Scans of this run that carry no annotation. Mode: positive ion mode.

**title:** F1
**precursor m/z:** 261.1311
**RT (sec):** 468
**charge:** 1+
mass|Relative intensity
70.9516|0.034
80.0998|0.039
116.0969|0.040
261.1309|1.000

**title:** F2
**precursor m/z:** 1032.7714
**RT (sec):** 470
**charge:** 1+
mass|Relative intensity
80.9484|0.105
90.9772|0.334
158.9643|0.310
190.1122|0.061
216.9229|0.466
217.0307|0.050
218.8277|0.223
218.8536|0.110
226.9514|1.000
255.8578|0.048
329.2086|0.058
352.8960|0.238
362.9264|0.078
420.8840|0.253
430.9144|0.074
440.1000|0.067

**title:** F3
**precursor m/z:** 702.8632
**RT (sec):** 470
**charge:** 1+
mass|Relative intensity
90.9771|0.694
158.9640|0.647
226.9514|1.000
294.9388|0.022
303.3300|0.029
362.9257|0.042

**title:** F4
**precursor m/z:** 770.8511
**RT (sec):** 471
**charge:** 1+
mass|Relative intensity
90.9771|0.608
158.9640|0.557
226.9513|1.000
294.9398|0.037
303.3288|0.058
362.9243|0.105
430.9113|0.023

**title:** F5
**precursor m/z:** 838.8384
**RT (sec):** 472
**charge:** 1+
mass|Relative intensity
90.9772|0.387
158.9641|0.449
226.9513|1.000
294.9374|0.043
303.3135|0.042
303.3485|0.024
362.9255|0.175
430.9130|0.050
508.8108|0.022

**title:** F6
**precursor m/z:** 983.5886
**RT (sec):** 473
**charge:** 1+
mass|Relative intensity
69.0341|0.047
85.0291|0.079
97.0288|0.027
127.0390|0.034
218.2760|0.045
347.0957|0.042
365.1041|0.023
405.1362|0.105
645.3456|0.356
673.3768|0.215
915.6011|1.000

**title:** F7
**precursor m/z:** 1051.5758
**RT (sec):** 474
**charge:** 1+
mass|Relative intensity
74.0919|0.049
198.9058|0.051
220.1904|0.178
270.1763|0.051
303.3296|0.058
645.3458|0.375
673.3715|0.167
915.4126|0.067
915.6018|1.000
961.7866|0.050

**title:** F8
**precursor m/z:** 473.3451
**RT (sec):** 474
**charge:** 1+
mass|Relative intensity
89.9182|0.049
169.0038|0.054
205.1537|0.069
303.3107|0.115
303.3515|0.113
305.1583|0.068
318.2707|0.061
328.6682|0.058
473.3439|1.000

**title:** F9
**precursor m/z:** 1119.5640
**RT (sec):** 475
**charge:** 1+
mass|Relative intensity
84.0638|0.023
85.0289|0.060
86.9971|0.024
112.9401|0.026
210.9446|0.025
224.9633|0.031
347.0939|0.041
405.1353|0.060
421.1324|0.057
645.3445|0.378
673.3745|0.220
719.1832|0.024
915.5997|1.000
947.6548|0.025
1032.6960|0.027

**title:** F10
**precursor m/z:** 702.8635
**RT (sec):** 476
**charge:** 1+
mass|Relative intensity
90.9771|0.741
158.9640|0.693
226.9513|1.000
294.9384|0.030
303.3216|0.039
362.9251|0.051

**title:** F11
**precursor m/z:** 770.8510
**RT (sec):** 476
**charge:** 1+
mass|Relative intensity
90.9772|0.571
158.9641|0.498
226.9513|1.000
294.9374|0.030
303.3398|0.024
362.9272|0.112
427.3758|0.021

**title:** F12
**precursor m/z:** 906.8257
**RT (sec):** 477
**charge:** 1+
mass|Relative intensity
90.9771|0.374
158.9644|0.427
224.9473|0.046
226.9263|0.062
226.9516|1.000
294.9393|0.058
362.9266|0.236
430.9124|0.100
519.0027|0.029
539.7198|0.028

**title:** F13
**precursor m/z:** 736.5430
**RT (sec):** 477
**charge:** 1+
mass|Relative intensity
57.0707|0.145
74.0970|1.000
90.9773|0.023
327.0757|0.025
383.1377|0.058
439.2011|0.058
495.2643|0.112
551.3237|0.073
607.3829|0.030

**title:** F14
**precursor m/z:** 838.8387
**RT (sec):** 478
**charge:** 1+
mass|Relative intensity
90.9771|0.477
158.9641|0.506
226.9513|1.000
294.9378|0.030
303.3176|0.045
362.9254|0.189
430.9136|0.049
543.5392|0.022
721.5539|0.022
721.7870|0.024

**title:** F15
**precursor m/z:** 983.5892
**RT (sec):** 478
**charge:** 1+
mass|Relative intensity
69.0341|0.028
85.0291|0.078
97.0288|0.037
127.0383|0.043
347.0956|0.050
365.1082|0.034
405.1379|0.104
645.3447|0.333
673.3774|0.170
915.6011|1.000
917.4858|0.023
961.2916|0.028

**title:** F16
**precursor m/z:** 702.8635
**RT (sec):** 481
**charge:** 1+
mass|Relative intensity
90.9771|0.688
158.9641|0.597
226.9514|1.000
294.9384|0.031
362.9244|0.050

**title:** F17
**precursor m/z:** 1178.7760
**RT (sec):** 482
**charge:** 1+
mass|Relative intensity
90.9770|0.266
158.9640|0.396
224.9509|0.036
226.9512|1.000
294.9394|0.048
362.9263|0.298
430.9136|0.289
433.4041|0.022
498.8984|0.053
566.8888|0.028
916.6025|0.034
968.2258|0.021

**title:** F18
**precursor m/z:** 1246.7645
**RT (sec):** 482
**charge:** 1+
mass|Relative intensity
90.9770|0.200
158.9640|0.322
224.9442|0.030
226.9513|1.000
269.2595|0.020
294.9383|0.034
362.9257|0.284
430.9135|0.325
498.8972|0.095
566.8853|0.047
916.5981|0.032

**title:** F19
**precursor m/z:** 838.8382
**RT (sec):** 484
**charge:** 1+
mass|Relative intensity
90.9771|0.524
158.9641|0.545
226.9513|1.000
294.9391|0.050
362.9260|0.177
430.9136|0.059

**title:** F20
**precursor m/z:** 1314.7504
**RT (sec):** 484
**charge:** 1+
mass|Relative intensity
90.9771|0.178
158.9640|0.317
226.9513|1.000
294.9390|0.057
362.9259|0.278
430.9133|0.322
498.9008|0.107
566.8900|0.072
634.8746|0.028
702.8612|0.020

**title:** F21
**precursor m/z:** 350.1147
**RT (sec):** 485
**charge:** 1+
mass|Relative intensity
121.9665|0.024
138.9924|0.025
210.0084|0.031
227.0351|0.107
228.0191|0.094
229.0143|0.095
245.0458|0.024
251.0346|0.040
268.0616|1.000
309.0883|0.165

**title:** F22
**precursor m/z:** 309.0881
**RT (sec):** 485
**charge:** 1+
mass|Relative intensity
90.9768|0.042
121.9664|0.078
138.9924|0.050
144.9822|0.027
186.9926|0.079
204.0186|0.060
210.0095|0.063
227.0349|0.206
228.0191|0.210
229.0143|0.207
245.0456|0.037
251.0350|0.075
268.0615|1.000
309.0890|0.046

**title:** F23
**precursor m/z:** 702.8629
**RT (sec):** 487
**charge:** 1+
mass|Relative intensity
67.0222|0.021
90.9771|0.682
136.8176|0.030
141.0795|0.027
158.9641|0.507
216.9248|0.026
226.9513|1.000
261.0676|0.022
303.3344|0.055
320.7139|0.025
362.9255|0.041
475.3659|0.027
626.4758|0.029
694.3790|0.030

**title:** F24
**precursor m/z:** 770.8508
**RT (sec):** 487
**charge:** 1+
mass|Relative intensity
90.9771|0.564
100.9463|0.036
147.0350|0.030
158.9643|0.490
226.9515|1.000
233.2968|0.035
294.9379|0.041
329.2242|0.033
362.9252|0.086
465.8689|0.039
520.6619|0.043
763.5668|0.038

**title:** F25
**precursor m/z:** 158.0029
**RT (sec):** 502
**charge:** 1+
mass|Relative intensity
72.0813|0.049
78.9975|0.082
97.0080|0.369
106.9923|0.231
113.0599|0.039
125.0026|1.000
148.0183|0.044

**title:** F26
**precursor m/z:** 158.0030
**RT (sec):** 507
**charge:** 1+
mass|Relative intensity
72.0814|0.038
78.9977|0.093
97.0080|0.386
106.9922|0.227
113.0602|0.029
125.0026|1.000
148.0184|0.045

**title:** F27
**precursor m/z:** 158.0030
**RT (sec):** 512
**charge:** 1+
mass|Relative intensity
72.0814|0.032
78.9975|0.081
97.0080|0.340
106.9922|0.222
113.0599|0.023
125.0026|1.000
148.0187|0.036

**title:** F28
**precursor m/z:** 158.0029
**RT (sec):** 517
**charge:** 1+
mass|Relative intensity
72.0814|0.038
78.9976|0.092
97.0080|0.367
106.9922|0.231
113.0599|0.037
125.0026|1.000
148.0185|0.035

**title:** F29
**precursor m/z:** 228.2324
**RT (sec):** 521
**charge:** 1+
mass|Relative intensity
130.6653|0.033
131.8873|0.037
205.6911|0.034
218.6908|0.102
218.7168|0.108
228.2321|1.000

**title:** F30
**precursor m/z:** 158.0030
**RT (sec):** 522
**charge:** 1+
mass|Relative intensity
72.0813|0.034
78.9975|0.087
97.0080|0.362
106.9922|0.209
113.0599|0.034
125.0026|1.000
148.0183|0.031

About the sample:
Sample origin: Bacillus subtilis
Acquired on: Q Exactive HF
Preparation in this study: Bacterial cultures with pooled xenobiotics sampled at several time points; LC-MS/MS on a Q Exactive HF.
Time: time point 8
Method: Q Exactive HF
Treatment: control (no xenobiotics)
Dataset: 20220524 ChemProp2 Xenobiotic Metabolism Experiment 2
